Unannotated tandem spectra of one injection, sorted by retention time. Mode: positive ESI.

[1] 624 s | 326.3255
peak_mz  I(rel)
102.0873  122
130.1165  63
135.1100  53
138.0938  54
158.1482  54
221.0952  59
243.8768  65
256.2513  465
257.2538  94
326.3261  999

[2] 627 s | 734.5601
peak_mz  I(rel)
184.0686  999
264.2626  218
272.2549  140
282.2731  609
300.2838  318
536.4957  174
554.5034  807
555.5065  411
572.5121  349
573.5154  238

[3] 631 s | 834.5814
peak_mz  I(rel)
124.9959  59
146.9794  203
184.0695  999
629.5367  45
651.5205  139
655.4752  100
775.5076  109
779.4669  128
832.5648  49
834.5801  138

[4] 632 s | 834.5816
peak_mz  I(rel)
124.9987  73
146.9784  208
184.0697  999
185.0712  99
651.5233  140
652.5233  81
655.4793  138
775.5076  125
779.4695  98
834.5825  127

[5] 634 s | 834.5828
peak_mz  I(rel)
146.9787  218
184.0694  999
649.5032  67
651.5233  135
652.5222  60
655.4774  75
775.5084  70
779.4676  77
832.5651  73
834.5798  130

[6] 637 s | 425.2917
peak_mz  I(rel)
184.0675  352
186.9998  354
229.1162  343
245.1458  453
285.1769  999
286.1794  261
313.1647  307
341.2392  237
368.2263  227
369.2326  346

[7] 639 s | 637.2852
peak_mz  I(rel)
133.0949  43
184.0656  118
189.1560  41
271.1960  97
351.1601  52
449.1341  228
450.1370  114
581.2250  149
582.2219  47
637.2847  999

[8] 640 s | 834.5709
peak_mz  I(rel)
146.9760  188
184.0671  999
185.0714  83
629.5289  55
649.4973  49
651.5106  132
652.5120  65
775.4976  106
776.5033  57
834.5704  154

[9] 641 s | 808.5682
peak_mz  I(rel)
146.9785  333
184.0698  999
185.0712  34
603.5217  95
604.5249  45
625.5051  236
626.5085  101
749.4950  201
750.4980  90
808.5673  308

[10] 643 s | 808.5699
peak_mz  I(rel)
146.9786  348
184.0703  999
603.5230  84
604.5272  39
625.5057  225
626.5092  96
749.4966  190
750.4984  84
751.5021  27
808.5683  290

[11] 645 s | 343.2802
peak_mz  I(rel)
98.9829  51
124.9963  136
125.9953  53
164.1417  50
184.0694  999
185.0739  142
216.8869  48
256.2608  48
264.2630  764
265.2684  94

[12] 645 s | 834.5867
peak_mz  I(rel)
146.9796  279
184.0697  999
185.0745  50
629.5380  45
649.5005  58
651.5219  148
652.5226  89
775.5135  104
776.5182  48
834.5828  143

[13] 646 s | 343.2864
peak_mz  I(rel)
65.0284  40
98.9834  71
113.0544  46
124.9994  251
131.0018  42
184.0189  39
184.0732  999
185.0758  64
264.2685  589
265.2729  146

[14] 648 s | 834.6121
peak_mz  I(rel)
146.9839  260
184.0762  999
185.0794  48
629.5631  43
649.5255  59
651.5422  121
652.5480  51
775.5402  146
776.5435  64
834.6108  152

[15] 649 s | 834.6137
peak_mz  I(rel)
146.9838  240
184.0763  999
185.0793  86
629.5610  53
630.5629  48
649.5285  49
651.5405  235
775.5392  131
776.5368  61
834.6140  198

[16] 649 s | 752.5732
peak_mz  I(rel)
184.0758  999
185.0775  140
294.3195  97
307.3044  125
330.2848  63
361.2793  488
362.2807  159
363.2960  85
392.2991  191
613.5671  105

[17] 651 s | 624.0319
peak_mz  I(rel)
393.9700  35
413.9758  26
455.9869  27
475.9932  27
477.9892  52
540.0052  123
541.0078  22
558.0161  45
622.0298  999
624.0318  21

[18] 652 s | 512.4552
peak_mz  I(rel)
138.0528  72
140.0593  79
155.0092  76
204.1793  71
264.0866  71
279.2278  72
370.3275  71
453.3843  138
454.3051  74
512.4558  999

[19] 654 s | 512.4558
peak_mz  I(rel)
144.0971  121
211.1340  123
221.2751  117
229.1372  135
229.1894  124
308.9047  129
313.9243  126
378.8839  116
453.3823  230
512.4575  999

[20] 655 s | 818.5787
peak_mz  I(rel)
146.9771  106
184.0686  999
185.0719  133
186.0741  31
629.5344  34
757.4951  88
758.4988  51
759.5117  48
816.5704  77
818.5801  29

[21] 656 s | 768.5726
peak_mz  I(rel)
146.9797  268
184.0705  999
361.2671  168
627.5258  206
629.5429  238
630.5439  168
707.4823  155
709.5024  237
766.5582  172
768.5782  187

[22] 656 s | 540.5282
peak_mz  I(rel)
184.0662  238
270.2765  356
282.2764  592
284.2908  356
285.2996  184
300.2836  999
301.2863  336
341.3047  223
538.4792  361
540.5234  341

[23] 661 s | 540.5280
peak_mz  I(rel)
137.1310  317
184.0710  252
264.2666  347
270.2776  286
282.2741  999
284.2871  491
300.2855  613
314.3062  225
538.4777  410
540.5219  339

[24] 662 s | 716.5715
peak_mz  I(rel)
184.0745  999
252.2692  239
264.2696  830
265.2716  232
282.2791  170
506.4985  84
518.4965  229
519.4976  75
536.5037  136
537.5099  80

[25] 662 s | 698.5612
peak_mz  I(rel)
161.1338  92
184.0744  999
264.2690  255
265.2803  101
313.2864  79
519.5004  100
536.5210  107
622.0265  121
623.3203  99
638.5085  77

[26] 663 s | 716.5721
peak_mz  I(rel)
184.0747  455
252.2698  219
264.2701  999
265.2724  237
272.2591  69
282.2809  125
506.4948  78
518.4971  219
519.5012  114
536.5067  146

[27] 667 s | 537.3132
peak_mz  I(rel)
184.0726  106
250.2530  123
252.2693  156
264.2686  128
282.2813  164
284.2982  153
300.2915  121
522.5167  102
535.3186  78
537.3145  999

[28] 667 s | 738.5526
peak_mz  I(rel)
146.9823  26
184.0734  448
185.0799  61
484.3305  41
537.5228  32
576.4826  25
681.4883  33
683.5122  33
736.5706  24
738.5524  999

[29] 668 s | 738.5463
peak_mz  I(rel)
184.0723  532
185.0774  69
189.1633  34
243.1740  30
341.2979  31
364.2621  32
484.3156  35
683.4925  42
735.5136  33
738.5469  999

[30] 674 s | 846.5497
peak_mz  I(rel)
146.9787  164
184.0700  999
185.0732  114
663.4865  340
664.4891  92
665.4983  80
787.4764  236
788.4835  165
789.4872  73
846.5560  192

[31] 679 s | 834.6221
peak_mz  I(rel)
146.9854  365
184.0781  999
185.0820  46
629.5695  109
649.5316  42
651.5504  284
652.5555  126
775.5455  214
776.5486  86
834.6224  274

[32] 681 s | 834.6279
peak_mz  I(rel)
146.9864  468
184.0794  999
185.0828  100
629.5719  121
651.5570  350
652.5568  166
653.5615  72
775.5514  316
776.5569  165
834.6288  433

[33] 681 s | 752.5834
peak_mz  I(rel)
133.1051  96
146.9861  98
184.0786  999
185.0813  142
361.2860  381
362.2879  114
363.3014  250
392.3068  200
569.4721  150
613.5749  93

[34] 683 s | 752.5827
peak_mz  I(rel)
146.9866  86
184.0793  999
185.0812  90
186.0827  87
294.3210  89
307.3095  121
361.2844  495
362.2890  133
363.3004  215
392.3079  143

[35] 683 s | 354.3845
peak_mz  I(rel)
104.1096  27
109.0987  31
125.0031  50
128.1098  27
130.1262  39
163.0414  28
184.0778  146
284.3048  489
285.3078  134
354.3852  999

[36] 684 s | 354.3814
peak_mz  I(rel)
77.0171  21
102.0937  37
130.1252  33
158.1575  70
184.0788  125
185.0791  31
284.3017  420
285.3053  63
286.3065  23
354.3823  999

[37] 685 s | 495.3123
peak_mz  I(rel)
88.9496  121
125.0022  176
161.1268  105
173.1282  108
184.0767  234
187.0096  113
211.1554  116
358.3091  123
375.0344  124
495.3115  999

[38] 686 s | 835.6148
peak_mz  I(rel)
146.9840  257
184.0762  999
185.0791  121
629.5641  69
651.5413  194
652.5447  149
653.5498  31
775.5351  160
776.5400  102
835.6158  118

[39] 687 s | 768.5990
peak_mz  I(rel)
146.9838  181
184.0759  999
185.0794  75
341.3129  84
361.2802  89
563.5483  154
629.5546  84
709.5264  297
710.5353  124
768.5994  230

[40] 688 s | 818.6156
peak_mz  I(rel)
146.9838  135
184.0761  999
185.0783  137
186.0797  73
635.5460  70
757.5254  40
759.5419  221
760.5458  63
815.6384  44
818.6138  150

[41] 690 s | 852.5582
peak_mz  I(rel)
146.9822  282
184.0740  999
185.0775  75
647.5053  71
669.4883  436
670.4928  221
671.4965  80
793.4824  215
794.4875  163
852.5587  380

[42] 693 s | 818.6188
peak_mz  I(rel)
146.9841  161
184.0767  999
185.0793  139
337.2812  268
385.2820  88
613.5666  60
635.5494  66
759.5440  190
760.5486  83
818.6200  99

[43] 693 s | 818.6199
peak_mz  I(rel)
146.9841  85
184.0769  999
185.0796  135
186.0799  80
337.2791  260
385.2808  106
635.5480  91
759.5474  170
760.5511  95
818.6207  137

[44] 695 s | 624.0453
peak_mz  I(rel)
331.9594  20
393.9783  37
413.9864  22
455.9970  25
476.0050  38
477.9991  58
540.0184  132
558.0280  45
622.0438  999
624.0474  30

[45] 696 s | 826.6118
peak_mz  I(rel)
146.9840  108
184.0765  999
185.0798  73
623.5144  26
645.5009  158
646.5011  54
769.4913  124
770.4976  30
808.6030  40
826.6158  27

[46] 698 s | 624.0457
peak_mz  I(rel)
331.9582  26
393.9778  31
413.9841  23
455.9970  26
476.0028  36
477.9986  51
540.0168  117
558.0272  42
622.0421  999
624.0443  27

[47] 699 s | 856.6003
peak_mz  I(rel)
133.1026  39
151.1491  34
184.0760  999
185.0804  37
283.0228  133
313.2800  161
575.5145  36
599.5135  273
600.5161  105
856.6032  35

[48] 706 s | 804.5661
peak_mz  I(rel)
146.9840  144
184.0768  999
185.0796  47
599.5126  46
600.5181  19
621.4970  104
622.4994  46
745.4914  76
746.4956  37
804.5667  106

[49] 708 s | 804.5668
peak_mz  I(rel)
146.9844  179
184.0767  999
185.0798  64
599.5129  41
600.5157  19
621.4968  117
622.5005  52
745.4919  81
746.4942  36
804.5674  97

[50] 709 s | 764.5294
peak_mz  I(rel)
146.9818  99
184.0750  999
185.0780  94
239.2382  39
583.4719  46
623.5071  435
624.5096  162
625.5159  51
707.4689  34
709.5170  35

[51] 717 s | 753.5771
peak_mz  I(rel)
146.9805  77
184.0716  999
337.2709  65
361.2724  120
363.2843  125
392.2876  53
570.5168  59
571.5177  52
694.5094  86
753.5803  55

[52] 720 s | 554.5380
peak_mz  I(rel)
184.0660  124
252.2618  198
264.2599  165
282.2736  772
283.2802  191
298.3013  134
300.2811  999
301.2878  155
506.4707  124
554.5380  215

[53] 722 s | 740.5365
peak_mz  I(rel)
184.0760  341
203.1819  105
239.2395  95
313.2787  449
314.2820  157
330.2832  86
361.2786  54
599.5132  999
600.5163  474
601.5197  88

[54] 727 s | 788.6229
peak_mz  I(rel)
125.0005  18
184.0754  999
185.0781  175
186.0792  114
187.0818  16
605.5557  30
606.5574  11
784.5818  23
785.5865  31
788.6219  24

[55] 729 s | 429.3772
peak_mz  I(rel)
137.0973  120
149.1002  128
163.1124  226
165.0930  999
177.0929  229
191.1074  202
205.1242  252
219.1388  132
233.1561  112
429.3752  126

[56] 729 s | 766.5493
peak_mz  I(rel)
184.0752  999
185.0779  100
186.0804  50
203.1795  31
265.2551  40
330.2818  30
339.2948  140
625.5279  306
626.5314  121
627.5359  59

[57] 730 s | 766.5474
peak_mz  I(rel)
125.0011  41
184.0755  999
185.0793  171
186.0813  45
203.1816  43
330.2827  35
339.2946  173
625.5273  316
626.5324  152
627.5367  51

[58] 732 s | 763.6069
peak_mz  I(rel)
125.0003  26
184.0750  999
185.0773  223
186.0786  112
759.5769  17
760.5806  51
761.5830  14

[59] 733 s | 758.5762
peak_mz  I(rel)
98.9841  19
104.1070  25
125.0002  171
166.0625  19
184.0776  999
185.0769  509
186.0777  65
496.3402  31
758.5740  258

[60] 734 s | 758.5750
peak_mz  I(rel)
98.9841  14
104.1069  23
125.0000  140
166.0622  18
184.0773  999
185.0766  450
186.0773  58
496.3387  27
575.5017  11
758.5724  290

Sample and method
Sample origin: Homo sapiens
MS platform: maXis
Material: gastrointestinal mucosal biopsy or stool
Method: organic extract, maXis
Study: Human dataset
